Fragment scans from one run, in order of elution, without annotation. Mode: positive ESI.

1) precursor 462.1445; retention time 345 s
>50%	445.0173
20-50%	367.8690 / 444.0121
5-20%	420.8825 / 427.1927 / 445.9362
<5%	119.0316 / 348.0746 / 368.9704 / 385.9427 / 402.0303 / 402.9841 / 419.9955 / 432.3219 / 438.8790

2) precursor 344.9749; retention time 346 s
>50%	327.1029
5-20%	250.8386 / 275.1126 / 309.1909 / 326.1037 / 328.2013 / 328.9526
<5%	173.0314 / 245.1300 / 248.9187 / 284.2304 / 285.1192 / 299.1528 / 303.9346 / 315.0789

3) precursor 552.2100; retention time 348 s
>50%	535.1556
20-50%	534.3223
5-20%	221.0430 / 221.9800 / 223.0853 / 295.0206 / 297.1168 / 369.1548 / 370.1924 / 371.0674 / 445.0766 / 510.7634
<5%	438.1188 / 443.1534 / 444.3047 / 511.9169 / 541.5610 / 543.4211

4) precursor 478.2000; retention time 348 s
>50%	378.8850
20-50%	266.8885 / 284.8989 / 360.8743 / 396.8951
5-20%	302.9093 / 472.8748
<5%	152.9467 / 170.9568 / 188.9674 / 248.8771 / 342.8632 / 400.9799 / 418.9932 / 460.0575

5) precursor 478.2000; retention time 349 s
>50%	436.8281 / 461.1396
5-20%	371.1637 / 383.8200 / 437.8660 / 454.8273 / 460.0598 / 461.9113
<5%	364.0215 / 443.1809

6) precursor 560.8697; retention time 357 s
>50%	158.9043 / 543.1901
20-50%	446.9989 / 466.7750 / 542.3581 / 544.2229
5-20%	424.8878 / 449.0258 / 489.1507 / 501.2250 / 514.4889 / 516.1396 / 517.1475 / 519.9340 / 525.1807 / 531.2736 / 551.7491 / 552.5461

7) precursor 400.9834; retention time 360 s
>50%	383.1370
20-50%	300.1022 / 384.0790
5-20%	286.9695 / 299.1716 / 301.2194 / 306.8164 / 327.1583 / 328.2618 / 341.0468 / 355.1992 / 359.8598 / 365.1641 / 366.0591 / 371.2483 / 382.2508 / 385.8694 / 392.1156

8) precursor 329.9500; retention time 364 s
>50%	96.9950 / 149.0618 / 163.0713 / 256.0949 / 294.9924 / 312.0177
20-50%	98.9831 / 147.0458 / 269.9747 / 270.9587 / 270.9746 / 311.0421 / 311.2387 / 311.9380 / 312.1064
5-20%	111.1162 / 283.2008 / 311.1245

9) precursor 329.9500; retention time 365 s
>50%	312.0811
20-50%	288.8137 / 311.2596 / 312.9956
<5%	135.0640 / 215.0820 / 227.1434 / 229.2166 / 252.0436 / 253.0512 / 254.0082 / 256.1142 / 267.2603 / 269.1803 / 286.1497 / 295.1113 / 299.1533 / 306.9261

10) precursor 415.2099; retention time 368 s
>50%	119.0199 / 397.1845
20-50%	295.0665 / 398.0615
5-20%	127.0277 / 133.0769 / 227.1919 / 277.1367 / 279.1254 / 300.9560 / 327.0009 / 355.0986 / 373.9539 / 384.9203 / 398.9075 / 406.1266
<5%	369.1282 / 406.7964

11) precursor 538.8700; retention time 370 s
>50%	299.0604 / 301.0575 / 398.8534 / 492.8389
20-50%	149.0441 / 229.9555 / 281.0498 / 282.0502 / 283.0464 / 300.0607 / 346.9724 / 416.8637 / 417.0324 / 421.8691 / 460.9487 / 521.9154
5-20%	231.9514 / 522.9133

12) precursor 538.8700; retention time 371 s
>50%	497.8461 / 521.1357 / 522.0801
20-50%	505.1169
5-20%	281.0458 / 282.9995 / 425.1347 / 445.0516 / 478.9963 / 506.0837 / 515.9141 / 520.1695
<5%	282.0260 / 284.0030 / 477.9188 / 496.8885 / 504.1832

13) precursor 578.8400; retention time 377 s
>50%	158.8834 / 560.5410 / 561.2427 / 562.0201
20-50%	464.9914 / 549.3370
5-20%	437.0950 / 484.9620 / 519.1212 / 534.3266 / 535.1611 / 537.8948 / 543.1442 / 548.5262 / 555.5568 / 563.1217 / 569.7438 / 570.7518

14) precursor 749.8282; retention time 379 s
>50%	708.8541 / 732.1675 / 732.9871
20-50%	636.0842 / 731.2776
5-20%	579.2428 / 612.7731 / 613.4376 / 614.0845 / 663.0292 / 675.9864 / 683.7984 / 688.2753 / 689.3247 / 705.8197 / 706.4778 / 722.3994 / 726.7267

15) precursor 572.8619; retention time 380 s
>50%	555.0500
20-50%	459.0909 / 554.2255 / 555.9592
5-20%	437.0082 / 458.4030 / 478.8347 / 486.3270 / 512.9127 / 528.0606 / 528.9991 / 531.3324 / 531.9367 / 536.3806 / 537.1693 / 542.2731 / 543.1719 / 563.4976

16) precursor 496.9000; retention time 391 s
>50%	455.8764
20-50%	479.8689
5-20%	383.0436 / 473.8413 / 478.1613 / 479.1726 / 488.0220
<5%	402.7986 / 436.7697 / 461.1899

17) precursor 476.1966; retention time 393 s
>50%	149.0444 / 221.0838 / 225.0422 / 282.8981 / 376.8852
20-50%	133.0860 / 238.0487 / 239.0941 / 264.8886 / 281.0497 / 295.1018 / 299.0611 / 358.8767 / 400.8497
5-20%	260.9861 / 262.9904 / 375.8842 / 394.8932

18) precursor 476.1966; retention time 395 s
>50%	459.1583
20-50%	369.0829
5-20%	221.0555 / 434.8333 / 441.1958 / 458.0713
<5%	295.0920 / 362.0747 / 381.8523 / 420.2691 / 443.1377 / 452.9362

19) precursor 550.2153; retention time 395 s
>50%	221.0832 / 225.0417 / 239.0934
20-50%	149.0441 / 295.1014 / 299.0603
5-20%	167.0548 / 227.0209 / 281.0503 / 355.0670 / 369.1186
<5%	94.0843 / 166.8273 / 184.0689 / 209.0088 / 359.0296 / 438.6509 / 520.3928

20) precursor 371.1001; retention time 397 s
>50%	165.0876 / 285.0083
20-50%	149.0442 / 166.0920 / 195.0978
5-20%	91.0571 / 151.0409 / 151.0719 / 166.0802 / 167.0547 / 196.1025 / 255.1552 / 256.1588 / 283.0472 / 299.0604 / 301.0575 / 301.1158 / 371.0993

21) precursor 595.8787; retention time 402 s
>50%	108.0438
20-50%	502.1011 / 520.9151
5-20%	195.9262 / 209.2336 / 235.0098 / 277.9168 / 278.8130 / 353.2084 / 413.2606 / 457.8616 / 531.4033 / 536.9449 / 564.7670 / 578.0101

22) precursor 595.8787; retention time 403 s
>50%	554.8457 / 578.2468 / 578.9819
5-20%	482.0171 / 501.9165 / 572.7834 / 577.3494 / 586.4227
<5%	503.0653 / 520.1866 / 532.7255 / 539.4236 / 551.2614 / 552.3032 / 560.3163 / 561.2418 / 565.2982 / 587.4158

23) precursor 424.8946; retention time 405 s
>50%	158.8994
20-50%	407.1577
5-20%	311.0691 / 330.8655 / 383.9604 / 389.1548 / 395.1781 / 406.1326 / 408.1056
<5%	310.1817 / 363.1910 / 365.2120 / 369.0676 / 381.2037 / 383.0294 / 387.8885 / 415.4884 / 416.3034

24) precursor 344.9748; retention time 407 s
>50%	327.1483
5-20%	250.9518 / 285.1662 / 326.2617 / 328.1434 / 328.9709
<5%	273.0698 / 289.1083 / 299.1366 / 301.1353 / 303.1734 / 309.1411 / 315.0891 / 317.2166

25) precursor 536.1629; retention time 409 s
>50%	281.0498 / 299.0603
20-50%	149.0442 / 344.9746 / 415.0342
5-20%	167.0547 / 221.0833 / 223.0622 / 239.0938 / 341.0164 / 359.0269 / 520.9158
<5%	225.0418 / 326.9635 / 395.8553 / 460.9472

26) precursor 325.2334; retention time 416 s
>50%	255.0983
20-50%	211.0844
5-20%	165.1044 / 209.0624 / 279.1641 / 307.1039 / 308.1063
<5%	151.1069 / 230.9046 / 233.0979 / 269.0336

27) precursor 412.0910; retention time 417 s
>50%	394.2121 / 395.1388
20-50%	323.2413 / 329.9921
5-20%	240.9756 / 298.1333 / 342.3163 / 351.3188 / 352.2010 / 367.2050 / 368.3184 / 370.3137 / 371.0715 / 377.1548 / 393.4657 / 396.0492 / 401.6699 / 403.4422

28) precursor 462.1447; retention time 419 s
>50%	445.0946
20-50%	444.1373
5-20%	367.8981 / 420.8677 / 427.1649 / 432.2254 / 452.7881
<5%	348.1712 / 400.2802 / 402.1234 / 416.1696 / 434.1807 / 439.1168 / 446.0182 / 457.0960

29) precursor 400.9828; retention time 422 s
>50%	383.2171
20-50%	300.2282 / 355.2487 / 371.1492 / 384.1363
5-20%	283.2621 / 285.1112 / 287.1717 / 301.2115 / 327.0779 / 341.1159 / 354.3255 / 357.2120 / 365.1964 / 373.1472 / 382.4157 / 385.9257 / 391.9416

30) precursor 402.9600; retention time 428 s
>50%	385.3127
20-50%	283.2614 / 384.2473 / 386.2774 / 387.9209
5-20%	284.2094 / 288.7133 / 309.0487 / 333.2167 / 343.1530 / 356.3053 / 357.2767 / 358.8378 / 367.1860 / 372.4297 / 373.1271 / 387.0525 / 393.7736

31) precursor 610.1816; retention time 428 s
>50%	285.0085 / 355.0685
20-50%	149.0441 / 221.0835 / 239.0937 / 281.0497 / 299.0607 / 400.9828
5-20%	91.0572 / 167.0548 / 225.0417 / 268.9768 / 344.9734 / 415.0358 / 418.9932
<5%	184.0742 / 267.0002 / 339.0368

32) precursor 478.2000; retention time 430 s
>50%	378.8848
20-50%	266.8885 / 284.8991 / 360.8751 / 388.1566 / 396.8960 / 400.9828 / 418.9935 / 460.0564
5-20%	133.0632 / 147.0643 / 170.9570 / 302.9094 / 358.1483 / 402.9614 / 418.1685 / 472.8745
<5%	111.0434

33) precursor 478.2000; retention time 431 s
>50%	436.8218 / 460.0968 / 461.1530
5-20%	371.1562 / 383.8901 / 418.2313 / 443.2112 / 448.1389 / 454.8280 / 461.9676
<5%	344.1863 / 364.0840 / 433.3570 / 437.8463 / 442.2517 / 447.2535 / 469.1526 / 469.9799

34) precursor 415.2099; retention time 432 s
>50%	119.0515 / 397.1558
20-50%	295.0559
5-20%	126.9641 / 132.9875 / 277.1697 / 326.9408 / 369.2113 / 379.2321 / 398.0582 / 406.1960
<5%	91.0853 / 227.0869 / 279.1095 / 301.0305 / 371.1368 / 372.1685 / 374.0017

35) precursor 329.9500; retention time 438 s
>50%	311.1689 / 312.0935 / 313.0569
20-50%	288.8701
5-20%	211.0703 / 229.1981 / 254.1198 / 257.1098 / 284.1676 / 286.0533 / 293.1431 / 294.1275 / 295.1641 / 302.3308 / 306.8891
<5%	215.1250 / 255.9728 / 269.2048

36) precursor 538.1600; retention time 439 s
>50%	149.0441 / 299.0601 / 301.0572 / 460.9486 / 521.9149
20-50%	151.0410 / 167.0544 / 281.0493 / 282.0497 / 283.0468 / 300.0615 / 346.9720 / 522.9125
5-20%	344.9732 / 378.8837 / 461.9479 / 462.9265 / 478.9595

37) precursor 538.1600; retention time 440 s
>50%	521.1163
20-50%	505.1750 / 520.1267
5-20%	280.9722 / 283.0343 / 477.7852 / 496.8691 / 519.4138 / 521.8915
<5%	282.0206 / 423.8319 / 433.2173 / 497.8456 / 502.1776 / 503.2229 / 504.5240 / 522.9304 / 528.6336

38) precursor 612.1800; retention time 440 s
>50%	355.0689 / 357.0655
20-50%	221.0834 / 285.0082 / 287.0060 / 356.0691
5-20%	91.0571 / 149.0439 / 158.9632 / 223.0784 / 239.0935 / 281.0513 / 299.0602 / 301.0562 / 402.9814 / 417.0330 / 534.9664 / 595.9438

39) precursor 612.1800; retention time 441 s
>50%	355.0451 / 357.0606 / 594.2980
20-50%	356.0327 / 595.1916
5-20%	373.1729 / 498.1025 / 499.1367 / 566.3461 / 568.3527 / 570.8710 / 576.2219 / 577.2842 / 579.2134 / 596.0659 / 600.5484 / 601.1707 / 602.7402

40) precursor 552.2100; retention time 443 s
>50%	535.1829
20-50%	534.2952
5-20%	221.1185 / 223.0722 / 297.0513 / 369.1996 / 370.1398 / 371.1751 / 444.3571 / 445.1045 / 517.2238 / 543.7432
<5%	222.0503 / 295.0903 / 438.0663 / 508.3467 / 516.3008 / 542.8148

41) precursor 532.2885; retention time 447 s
>50%	502.2490 / 514.2817 / 515.2722
20-50%	445.2455 / 472.3056 / 497.2439 / 523.4079
5-20%	418.0170 / 438.9089 / 471.5609 / 479.1101 / 488.3109 / 491.0552 / 491.8338 / 501.4526 / 504.1967 / 513.4522 / 526.4307

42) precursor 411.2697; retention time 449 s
>50%	365.2599 / 393.2000
20-50%	265.1261 / 369.1634 / 394.0814
5-20%	185.1016 / 243.1921 / 261.1901 / 267.1264 / 297.2496 / 327.1431 / 329.0818 / 351.0920 / 367.1700 / 369.9960 / 375.2534 / 381.1724 / 402.1754

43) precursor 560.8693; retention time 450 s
>50%	158.8683 / 543.2294
20-50%	517.2926 / 542.3746 / 544.2383
5-20%	424.8938 / 445.2606 / 447.0276 / 459.2047 / 463.2961 / 466.8949 / 473.2686 / 500.5422 / 501.3009 / 525.2343 / 526.2965 / 531.2454 / 552.3755

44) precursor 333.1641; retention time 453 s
>50%	315.1132 / 316.0897
20-50%	196.1998 / 213.1105
5-20%	273.0571 / 287.0746 / 297.0677
<5%	239.0809 / 263.1243 / 271.2240 / 277.0342 / 289.2208 / 290.2519 / 291.2281 / 303.1227 / 305.1280 / 314.2905 / 323.8253

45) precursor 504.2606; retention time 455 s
>50%	445.1920 / 486.2337
20-50%	487.2879
5-20%	282.1255 / 413.2478 / 427.2611 / 444.2785 / 462.9758 / 464.1305 / 469.2466 / 495.5475
<5%	281.0966 / 363.3966 / 411.1643 / 432.3160 / 458.1253 / 460.3962 / 498.1623

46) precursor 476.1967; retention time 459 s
>50%	459.0495
5-20%	369.0806 / 420.2424 / 431.1865 / 443.1960 / 445.1545
<5%	221.0155 / 362.0747 / 419.3886 / 430.1347 / 441.1823 / 460.1193 / 466.8388

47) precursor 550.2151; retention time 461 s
>50%	533.1657
20-50%	221.0073 / 369.0721 / 443.1110 / 532.3141
5-20%	295.0521 / 541.2099
<5%	462.0691 / 504.1866 / 506.3587 / 514.1296 / 515.3723 / 517.0814 / 520.2989 / 534.2291

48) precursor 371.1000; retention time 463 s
>50%	285.0085
20-50%	149.0443 / 165.0876 / 355.0685
5-20%	91.0572 / 151.0409 / 151.0723 / 166.0923 / 167.0549 / 195.0983 / 233.1501 / 268.9774 / 281.0494 / 283.0464 / 299.0603 / 301.0583 / 301.1172 / 343.0709

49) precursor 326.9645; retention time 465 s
>50%	251.0066 / 309.1279
20-50%	281.1517
5-20%	233.1200 / 256.2013 / 257.0785 / 267.2253 / 269.1306 / 271.1162 / 291.1808 / 297.1415 / 308.1519 / 310.2055
<5%	133.0099 / 253.1540 / 255.2413 / 283.1340 / 285.0965

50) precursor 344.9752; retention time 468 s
>50%	327.1244
5-20%	241.0569 / 285.1195 / 315.0044 / 326.1003 / 328.1124 / 328.9003
<5%	213.0069 / 242.0816 / 271.0447 / 281.2132 / 299.1595 / 309.1867 / 313.1151 / 317.1458

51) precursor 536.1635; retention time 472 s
>50%	281.0500 / 299.0604
20-50%	149.0443 / 344.9748 / 415.0344 / 520.9155
5-20%	167.0547 / 221.0833 / 223.0627 / 341.0165 / 359.0271
<5%	225.0424 / 239.0941 / 460.9516 / 518.0416

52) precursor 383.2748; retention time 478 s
>50%	269.1452 / 313.1591
20-50%	165.0891 / 209.0783
5-20%	247.1434 / 269.7551 / 337.2247 / 365.1520
<5%	291.1685

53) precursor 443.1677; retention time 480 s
>50%	119.0331 / 309.0450 / 425.1493
20-50%	221.0378 / 291.0646 / 413.2109
5-20%	133.0232 / 158.9155 / 162.9745 / 279.0388 / 281.0067 / 293.0320 / 383.1534 / 401.9632 / 426.2452
<5%	355.0251 / 407.2552 / 433.7146

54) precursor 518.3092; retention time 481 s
>50%	442.2397 / 500.2501 / 501.2080
20-50%	431.2144 / 477.9014 / 483.2800
5-20%	377.2086 / 443.2983 / 445.2896 / 455.2665 / 458.1492 / 472.2715 / 474.2520 / 476.9173 / 482.2775 / 488.3561 / 508.5488 / 510.1523

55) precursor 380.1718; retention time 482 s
>50%	299.0158
20-50%	265.1753
5-20%	107.9662 / 180.9789 / 198.9895 / 242.9532 / 255.0258 / 286.0687 / 309.2007 / 333.2361 / 374.9233
<5%	95.1304 / 185.1648 / 198.9632 / 201.1170 / 307.0993 / 310.2001 / 378.3416

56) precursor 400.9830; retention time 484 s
>50%	318.9750 / 383.1477
5-20%	236.8912 / 265.0610 / 281.1536 / 287.0783 / 331.0791 / 337.0586 / 355.1862 / 365.2389 / 371.1673 / 382.2800 / 384.1162 / 385.9211
<5%	300.1491 / 301.0652 / 311.1867 / 356.9369

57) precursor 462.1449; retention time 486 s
>50%	445.1124
20-50%	379.9819 / 444.0967
5-20%	402.1338 / 427.1750 / 431.2673 / 453.5087
<5%	368.0063 / 379.2353 / 382.0725 / 413.2532 / 415.9379 / 417.1450 / 418.0974 / 420.9264 / 426.4435 / 432.3344 / 452.7008

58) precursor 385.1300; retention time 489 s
>50%	165.0878
20-50%	166.0921 / 202.9614 / 220.9718 / 270.1745
5-20%	166.0802 / 181.1190 / 209.1141 / 248.1693 / 269.1712
<5%	120.0441 / 182.1235 / 210.1180 / 247.1656 / 263.0445 / 271.1764

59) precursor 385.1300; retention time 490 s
>50%	303.0493
5-20%	220.9608 / 269.1605 / 270.1759 / 314.1962
<5%	165.0858 / 209.1001 / 210.1028 / 313.2379 / 367.2379

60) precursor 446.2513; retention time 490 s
>50%	119.0850
20-50%	151.0747
5-20%	106.0773 / 133.0641 / 233.1502 / 361.0233
<5%	135.0804 / 149.0436 / 221.1504 / 250.0613 / 343.0125 / 405.9434

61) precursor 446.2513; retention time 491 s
>50%	119.0634 / 429.2398 / 431.0947
20-50%	430.1897
5-20%	133.0197 / 151.0360 / 174.9503 / 279.0980 / 309.2395 / 313.1274 / 327.0995 / 336.1217 / 343.0521 / 387.2454 / 413.2392 / 417.2595 / 438.1389 / 438.9328

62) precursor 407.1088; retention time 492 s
>50%	242.9536 / 325.0314 / 407.1094
20-50%	198.9639
5-20%	281.0419

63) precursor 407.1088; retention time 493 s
>50%	324.9680
20-50%	389.1019
5-20%	242.9324 / 361.1440
<5%	259.1073 / 293.1614 / 313.1359 / 326.0112 / 335.1806 / 337.2287 / 343.1045 / 351.1823 / 363.1857 / 371.1944 / 375.0436 / 379.1812 / 390.1679 / 398.0884

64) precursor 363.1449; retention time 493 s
>50%	251.0457 / 307.1080 / 344.9746
5-20%	121.0278 / 149.0229 / 151.0721 / 233.1497 / 249.1447 / 269.0816 / 281.1701 / 293.0849 / 293.1698 / 317.1145 / 317.2074 / 317.7265 / 326.9595 / 345.0651 / 345.1116

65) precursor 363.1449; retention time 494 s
>50%	345.0916
20-50%	247.0815 / 307.0712 / 326.9852
5-20%	99.1008 / 149.0400 / 269.0607 / 281.0484 / 293.1425 / 317.1411 / 319.1568 / 329.1351 / 333.1899 / 335.1668 / 346.0940 / 354.2376
<5%	289.1109 / 331.2643

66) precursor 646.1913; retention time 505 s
>50%	629.1935
5-20%	611.2036 / 628.5030
<5%	555.2641 / 573.2454 / 583.3615 / 593.2294 / 627.5069 / 637.7429

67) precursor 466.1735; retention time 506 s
>50%	393.0835
5-20%	266.0181 / 337.0207 / 353.2503 / 356.0455 / 410.1206 / 429.2643 / 448.1163 / 453.2266

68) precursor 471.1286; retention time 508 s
>50%	453.1812 / 471.1266
20-50%	441.2403 / 454.1710
5-20%	119.0899 / 371.2032 / 401.1932 / 411.2460 / 427.0970 / 443.1351 / 452.4880 / 461.9110
<5%	357.1798 / 373.2040 / 415.2224 / 425.2397 / 435.1842 / 462.9022

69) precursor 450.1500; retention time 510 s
>50%	394.0530
20-50%	393.0247
5-20%	395.0476 / 433.1483
<5%	387.1769 / 415.0907 / 432.2127

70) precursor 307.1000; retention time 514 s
>50%	121.0280
20-50%	213.0539
<5%	120.0435 / 237.1091

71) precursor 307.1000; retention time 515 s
>50%	289.1094
20-50%	233.2099 / 237.0480 / 251.0376 / 261.1170 / 279.2693
5-20%	107.1451 / 121.0673 / 213.0744 / 214.1286 / 219.0676 / 223.1430 / 225.1823 / 247.1464 / 263.0840 / 265.1215 / 271.1674 / 293.2121

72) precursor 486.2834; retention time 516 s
>50%	468.1654 / 469.1772
20-50%	477.4866
5-20%	336.1720 / 352.0826 / 357.0932 / 385.1978 / 397.4038 / 399.1955 / 404.0851 / 413.2064 / 416.1750 / 440.2504 / 442.2836 / 444.8307 / 451.2671 / 458.2468 / 470.1333

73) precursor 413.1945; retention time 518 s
>50%	395.1971
20-50%	133.0485 / 239.0794 / 251.0976 / 279.1881
5-20%	119.1068 / 128.9653 / 135.1570 / 175.0603 / 223.1672 / 237.0619 / 263.1550 / 267.0708 / 277.1237 / 367.2698 / 377.1955 / 383.2359 / 396.1316

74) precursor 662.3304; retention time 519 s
>50%	477.2010 / 493.2353 / 627.3052 / 644.3028 / 645.2957
20-50%	564.3716 / 619.2402
5-20%	193.0584 / 209.1023 / 570.1486 / 571.3331 / 575.5219 / 578.2960 / 582.2938 / 602.2553 / 607.2528 / 618.3331 / 653.5277

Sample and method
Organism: Homo sapiens
Acquired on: LTQ Orbitrap Velos
Preparation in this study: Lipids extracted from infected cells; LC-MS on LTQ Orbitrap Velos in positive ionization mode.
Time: 0 h post-infection
Material: cells
Method: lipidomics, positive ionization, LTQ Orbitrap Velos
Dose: MOI 5
Strain: 2B4
Treatment: icSARS-CoV infection
Study: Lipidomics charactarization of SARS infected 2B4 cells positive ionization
